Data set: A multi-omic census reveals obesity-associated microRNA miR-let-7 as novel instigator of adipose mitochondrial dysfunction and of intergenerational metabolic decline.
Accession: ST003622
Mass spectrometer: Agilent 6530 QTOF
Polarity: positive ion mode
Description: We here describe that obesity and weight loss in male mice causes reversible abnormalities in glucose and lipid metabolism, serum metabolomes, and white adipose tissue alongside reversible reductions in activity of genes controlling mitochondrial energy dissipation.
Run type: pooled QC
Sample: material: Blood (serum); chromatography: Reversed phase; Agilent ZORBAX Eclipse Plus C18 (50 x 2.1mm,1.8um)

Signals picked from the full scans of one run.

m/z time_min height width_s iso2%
205.067 1.17 7.8e2 4 -
384.116 1.18 9.7e2 5 -
216.109 1.18 9.4e2 2 -
402.945 1.18 8.0e2 1 -
186.085 1.18 2.9e3 5 -
318.968 1.18 1.3e3 9 -
189.125 1.19 3.8e3 2 -
217.134 1.19 2.5e3 2 -
185.037 1.19 1.1e3 2 -
694.139 1.19 6.8e2 13 -
211.106 1.19 1.7e3 2 -
241.078 1.19 1.5e3 3 -
400.071 1.19 1.1e3 3 -
220.012 1.20 2.3e3 3 -
301.112 1.20 2.1e3 2 -
187.052 1.20 1.2e3 4 -
279.969 1.20 7.1e2 3 -
73.154 1.21 9.5e2 3 -
243.100 1.21 7.4e2 2 -
55.055 1.21 2.0e3 3 -
924.015 1.21 1.3e3 21 -
74.024 1.21 8.2e2 3 -
146.095 1.22 3.1e3 2 -
169.060 1.22 2.8e3 5 -
136.051 1.22 1.1e3 3 -
283.031 1.22 9.0e2 3 -
185.041 1.22 9.0e2 10 -
251.161 1.23 1.7e3 2 -
103.040 1.23 1.2e3 5 -
150.094 1.23 8.6e2 4 -
88.075 1.23 7.2e2 4 -
170.039 1.23 1.8e3 2 -
163.115 1.23 1.6e3 8 -
206.969 1.23 1.2e3 4 -
289.039 1.23 1.1e3 5 -
310.949 1.23 1.1e3 2 -
248.951 1.23 1.1e3 3 -
178.119 1.23 1.0e3 7 -
332.926 1.23 7.8e2 3 -
117.071 1.23 6.9e2 5 -
172.038 1.24 3.1e3 4 -
221.060 1.24 9.7e2 3 -
154.061 1.24 9.6e2 4 -
90.055 1.24 2.8e3 4 -
324.096 1.24 1.6e3 2 -
441.110 1.24 1.6e3 3 -
336.125 1.24 1.2e3 4 -
221.005 1.24 1.1e3 2 -
357.214 1.24 1.1e3 6 -
402.956 1.24 1.1e3 4 -
206.103 1.24 9.5e2 3 -
249.153 1.25 1.8e3 5 -
214.021 1.25 1.2e3 4 -
358.998 1.25 1.1e3 2 -
320.963 1.25 9.5e2 3 -
212.976 1.25 2.4e3 5 -
289.138 1.25 2.2e3 3 -
128.069 1.25 1.2e3 6 -
269.072 1.25 8.6e2 5 -
194.119 1.25 8.1e2 7 -
136.081 1.25 7.7e2 3 -
177.025 1.26 2.2e3 5 -
206.965 1.26 1.3e3 5 -
370.049 1.26 9.8e2 4 -
98.919 1.26 8.8e2 8 -
318.094 1.26 8.7e2 3 -
345.175 1.27 2.1e3 3 -
266.057 1.27 1.4e3 3 -
270.937 1.27 1.3e3 5 -
359.168 1.27 1.0e3 3 -
180.899 1.27 7.9e2 2 -
196.098 1.27 3.2e3 3 -
341.157 1.27 3.1e3 3 -
345.177 1.27 2.6e3 2 -
229.106 1.27 1.0e3 3 -
263.076 1.27 1.0e3 11 -
367.158 1.27 8.3e2 3 -
86.097 1.28 2.1e3 2 -
251.080 1.28 9.4e2 2 -
131.086 1.28 8.5e2 3 -
224.129 1.28 1.1e3 7 -
215.014 1.28 9.6e2 4 -
130.525 1.28 7.0e2 4 -
314.124 1.29 2.8e3 3 -
189.088 1.29 1.9e3 5 -
274.172 1.29 7.4e2 2 -
383.117 1.29 1.9e3 5 -
323.003 1.29 1.0e3 2 -
169.066 1.30 3.1e3 2 -
158.963 1.30 2.2e3 17 -
225.035 1.30 1.6e3 4 -
193.160 1.30 1.5e3 3 -
158.003 1.30 2.3e3 8 -
140.031 1.30 2.2e3 2 -
126.020 1.30 1.6e3 5 -
88.078 1.30 8.3e2 2 -
342.077 1.30 7.6e2 3 -
100.076 1.31 2.5e3 7 -
174.957 1.31 1.1e3 7 -
385.092 1.31 7.1e2 4 -
97.968 1.31 7.0e2 9 -
165.013 1.32 2.4e3 2 -
102.014 1.32 1.1e3 5 -
103.039 1.32 9.6e2 4 -
130.007 1.32 9.3e2 8 -
265.023 1.32 9.1e2 5 -
316.002 1.32 1.9e3 3 -
220.120 1.33 1.9e3 2 -
113.035 1.33 1.7e3 2 -
418.985 1.33 1.4e3 3 -
387.046 1.33 7.5e2 2 -
571.038 1.33 3.5e3 2 -
397.028 1.33 2.4e3 2 -
286.140 1.33 1.8e3 2 -
375.015 1.33 1.8e3 2 -
220.117 1.33 1.5e3 3 -
541.086 1.33 1.0e3 2 -
228.974 1.33 9.5e2 1 -
427.086 1.33 7.4e2 3 -
144.101 1.34 3.6e3 2 -
337.065 1.34 3.3e3 1 -
359.047 1.34 3.2e3 2 -
549.053 1.34 3.1e3 2 -
447.690 1.34 2.3e3 2 -
177.084 1.34 1.1e3 4 -
894.366 1.34 1.0e3 2 -
141.041 1.34 9.7e2 3 -
379.030 1.34 9.6e2 2 -
415.010 1.34 8.0e2 1 -
198.037 1.34 4.0e3 2 -
248.976 1.34 3.9e3 3 -
258.108 1.34 1.4e3 2 -
158.043 1.34 1.2e3 2 -
388.045 1.34 7.2e2 1 -
310.973 1.35 2.6e3 3 -
299.960 1.35 1.5e3 2 -
348.066 1.35 1.4e3 3 -
254.055 1.35 1.1e3 2 -
275.027 1.35 3.7e3 2 -
190.117 1.35 1.6e3 3 -
373.056 1.35 1.1e3 2 -
347.023 1.35 1.0e3 3 -
198.091 1.35 9.7e2 4 -
178.993 1.35 9.0e2 3 -
460.964 1.35 8.3e2 2 -
272.955 1.35 6.9e2 2 -
578.117 1.36 3.2e3 2 18
600.097 1.37 1.4e3 2 -
279.572 1.37 1.3e3 2 -
427.093 1.37 1.1e3 3 -
404.175 1.37 9.4e2 4 -
622.079 1.37 9.3e2 2 -
126.087 1.37 7.3e2 1 -
233.986 1.37 2.5e3 3 -
160.133 1.37 2.4e3 7 -
143.118 1.37 1.7e3 3 -
158.117 1.37 1.2e3 3 -
247.022 1.37 1.0e3 3 -
364.063 1.37 7.9e2 4 -
183.042 1.37 7.3e2 3 -
167.023 1.37 6.9e2 2 -
181.009 1.38 2.9e3 2 -
98.984 1.38 2.9e3 5 -
61.011 1.38 2.4e3 2 -
140.069 1.38 1.9e3 2 -
181.068 1.38 1.5e3 2 -
318.080 1.38 1.3e3 2 -
150.976 1.38 1.3e3 3 -
114.997 1.38 1.0e3 3 -
45.034 1.38 7.9e2 3 -
248.033 1.38 7.8e2 1 -
273.086 1.38 3.0e3 2 -
63.045 1.38 2.7e3 2 -
233.983 1.38 2.4e3 3 -
110.032 1.38 1.5e3 2 -
227.005 1.38 8.4e2 3 -
172.041 1.39 4.2e3 2 -
126.021 1.39 2.1e3 8 -
186.076 1.39 1.5e3 19 -
200.035 1.39 1.5e3 2 -
127.039 1.39 1.1e3 10 -
131.036 1.39 8.5e2 2 -
258.981 1.39 1.5e3 2 -
687.002 1.39 8.8e2 4 -
202.028 1.39 8.1e2 3 -
175.117 1.40 3.5e3 6 -
176.103 1.40 1.6e3 2 -
405.026 1.40 1.5e3 4 -
206.030 1.40 1.4e3 2 -
901.006 1.40 1.2e3 3 -
250.108 1.40 1.1e3 2 -
74.061 1.40 1.0e3 3 -
356.948 1.40 9.4e2 5 -
351.056 1.40 2.4e3 2 -
330.056 1.40 1.7e3 3 -
238.002 1.40 1.6e3 4 -
879.022 1.40 1.6e3 3 34
548.975 1.40 1.6e3 3 -
142.085 1.40 1.0e3 2 -
328.987 1.40 9.9e2 4 -
427.086 1.40 9.6e2 4 -
452.993 1.40 6.8e2 3 -
139.003 1.41 4.2e3 3 -
665.015 1.41 3.6e3 3 -
212.010 1.41 3.0e3 3 -
674.973 1.41 2.4e3 2 -
111.008 1.41 2.1e3 3 -
431.013 1.41 2.0e3 3 -
623.030 1.41 1.6e3 3 -
120.066 1.41 1.6e3 8 -
659.003 1.41 1.2e3 3 -
335.977 1.41 1.2e3 4 -
393.982 1.41 9.8e2 2 -
471.107 1.41 7.7e2 2 -
910.962 1.41 7.6e2 2 -
784.970 1.41 7.2e2 3 -
469.106 1.41 4.2e3 2 -
280.139 1.41 3.6e3 3 -
637.016 1.41 2.1e3 3 -
491.084 1.41 1.9e3 2 -
645.020 1.41 1.6e3 3 -
176.030 1.41 1.4e3 1 -
888.976 1.41 1.2e3 3 -
436.987 1.41 1.1e3 2 -
164.093 1.41 9.4e2 3 -
43.019 1.41 9.4e2 2 -
287.120 1.41 8.2e2 2 -
413.111 1.41 8.0e2 2 -
528.089 1.41 7.3e2 3 -
217.101 1.41 7.1e2 4 -
294.102 1.42 4.2e3 2 -
460.963 1.42 3.3e3 3 -
423.008 1.42 3.1e3 3 -
156.073 1.42 2.4e3 5 -
158.155 1.42 2.2e3 2 -
652.988 1.42 1.3e3 3 -
654.971 1.42 9.5e2 2 -
235.003 1.42 8.4e2 3 -
894.992 1.42 6.9e2 3 -
252.974 1.43 3.7e3 4 -
444.995 1.43 2.4e3 3 -
118.174 1.43 1.1e3 7 -
452.012 1.43 1.0e3 4 -
574.293 1.43 9.3e2 2 -
680.987 1.43 8.4e2 3 -
603.075 1.43 6.9e2 3 -
136.508 1.43 1.7e3 4 -
427.016 1.44 1.6e3 5 -
262.997 1.44 1.4e3 4 -
233.981 1.44 9.5e2 3 -
163.061 1.44 7.9e2 2 -
126.055 1.44 3.4e3 2 -
511.257 1.44 1.9e3 4 -
258.979 1.44 1.4e3 3 -
272.008 1.44 1.4e3 4 -
96.045 1.44 9.7e2 3 -
511.756 1.44 9.6e2 3 -
42.035 1.44 9.5e2 5 -
185.984 1.44 8.5e2 4 -
340.064 1.44 7.5e2 2 -
482.950 1.44 7.4e2 4 -
170.080 1.45 3.6e3 3 -
341.174 1.45 3.0e3 3 -
258.983 1.45 1.6e3 2 -
397.056 1.45 1.3e3 6 -
291.134 1.45 1.3e3 2 -
194.119 1.45 9.6e2 8 -
113.963 1.45 9.0e2 8 -
198.037 1.45 2.8e3 3 -
172.957 1.45 2.7e3 9 -
130.528 1.45 8.9e2 2 -
295.063 1.45 8.4e2 2 -
150.979 1.45 7.0e2 4 -
166.086 1.46 3.5e3 2 -
107.075 1.46 1.2e3 2 -
136.054 1.46 1.0e3 2 -
407.104 1.46 8.9e2 2 -
242.986 1.46 8.7e2 3 -
220.132 1.46 7.3e2 7 -
193.067 1.46 1.7e3 3 -
291.124 1.46 1.5e3 2 -
202.035 1.46 1.2e3 1 -
154.970 1.46 8.0e2 3 -
680.115 1.46 7.2e2 3 -
280.134 1.46 7.0e2 3 -
679.102 1.47 1.7e3 4 -
415.074 1.47 1.1e3 3 -
263.075 1.47 9.6e2 3 -
110.010 1.47 8.1e2 3 -
88.075 1.47 7.1e2 8 -
326.058 1.48 2.9e3 4 -
174.034 1.48 1.9e3 4 -
334.548 1.48 1.5e3 2 -
348.066 1.48 1.2e3 5 -
197.052 1.48 9.8e2 2 -
102.055 1.48 9.4e2 4 -
711.120 1.48 9.1e2 2 -
269.569 1.48 8.6e2 2 -
161.004 1.48 7.5e2 5 -
421.088 1.48 7.1e2 6 -
319.064 1.48 3.0e3 2 -
355.074 1.48 2.4e3 3 -
275.570 1.48 2.2e3 3 -
177.032 1.48 1.5e3 3 -
538.125 1.48 1.3e3 1 -
139.050 1.48 1.2e3 2 -
308.276 1.48 1.1e3 2 -
673.089 1.48 1.0e3 4 -
639.129 1.48 9.7e2 2 -
765.055 1.48 7.2e2 4 -
126.065 1.49 4.1e3 2 -
298.571 1.49 1.5e3 2 -
666.075 1.49 1.2e3 3 -
335.048 1.49 1.2e3 3 -
625.137 1.49 1.0e3 2 -
179.049 1.49 9.3e2 3 -
733.095 1.49 7.2e2 3 -
121.140 1.49 3.9e3 29 -
241.155 1.49 3.7e3 20 -
296.106 1.49 2.1e3 2 -
829.135 1.49 7.1e2 2 -
233.113 1.50 2.8e3 3 -
339.155 1.50 2.3e3 2 -
199.070 1.50 2.2e3 4 -
128.069 1.50 1.0e3 21 -
111.533 1.50 9.3e2 3 -
375.996 1.50 8.9e2 3 -
327.064 1.50 8.5e2 2 -
427.086 1.50 7.6e2 7 -
313.107 1.50 7.0e2 2 -
229.975 1.51 3.9e3 2 -
110.036 1.51 2.1e3 2 -
281.074 1.51 1.8e3 3 -
306.154 1.51 1.4e3 2 -
271.001 1.51 1.4e3 4 -
190.082 1.51 1.3e3 2 -
103.040 1.51 1.2e3 15 -
264.118 1.51 1.2e3 2 -
204.278 1.51 9.1e2 3 -
174.020 1.51 3.7e3 2 -
348.988 1.51 1.7e3 2 -
303.056 1.51 1.7e3 2 -
325.038 1.51 1.1e3 2 -
215.137 1.51 1.1e3 4 -
231.055 1.51 1.0e3 3 -
214.004 1.51 9.8e2 4 -
185.044 1.51 9.2e2 6 -
350.987 1.51 7.1e2 2 -
283.088 1.52 1.7e3 3 -
190.029 1.52 1.1e3 2 -
262.978 1.52 9.6e2 3 -
201.087 1.52 6.8e2 2 -
184.058 1.53 4.0e3 3 -
162.076 1.53 3.7e3 3 -
240.098 1.53 2.5e3 2 -
260.975 1.53 2.4e3 3 -
283.091 1.53 1.3e3 3 -
91.019 1.53 1.1e3 4 -
218.115 1.53 9.7e2 3 -
133.515 1.53 9.7e2 2 -
104.070 1.53 8.3e2 2 -
231.979 1.53 7.3e2 3 -
192.069 1.53 2.1e3 2 -
127.036 1.53 8.7e2 4 -
157.012 1.54 8.1e2 4 -
219.021 1.54 7.1e2 3 -
213.124 1.54 1.2e3 4 -
179.990 1.54 9.8e2 6 -
120.066 1.55 1.8e3 6 -
130.524 1.55 1.2e3 4 -
265.025 1.55 9.9e2 2 -
315.131 1.55 9.6e2 2 -
156.066 1.55 1.7e3 7 -
154.972 1.55 8.6e2 3 -
118.174 1.55 7.7e2 7 -
144.064 1.56 1.7e3 11 -
158.962 1.56 1.7e3 5 -
224.127 1.56 1.4e3 3 -
146.074 1.56 7.1e2 6 -
174.033 1.56 2.0e3 2 -
98.985 1.56 1.3e3 4 -
206.048 1.56 1.3e3 4 -
202.031 1.56 1.2e3 3 -
388.110 1.57 4.1e3 3 -
142.946 1.57 9.8e2 6 -
441.297 1.57 7.1e2 5 -
775.210 1.57 1.6e3 4 -
134.079 1.57 1.2e3 6 -
174.957 1.57 1.0e3 4 -
198.094 1.57 8.0e2 3 -
348.065 1.57 7.2e2 2 -
202.027 1.58 1.2e3 12 -
331.167 1.59 3.3e3 2 -
224.124 1.59 1.3e3 3 -
402.127 1.59 1.2e3 3 -
208.154 1.60 4.0e3 3 -
243.084 1.60 2.4e3 3 -
136.050 1.60 2.4e3 7 -
325.018 1.60 2.1e3 3 -
159.026 1.60 1.9e3 6 -
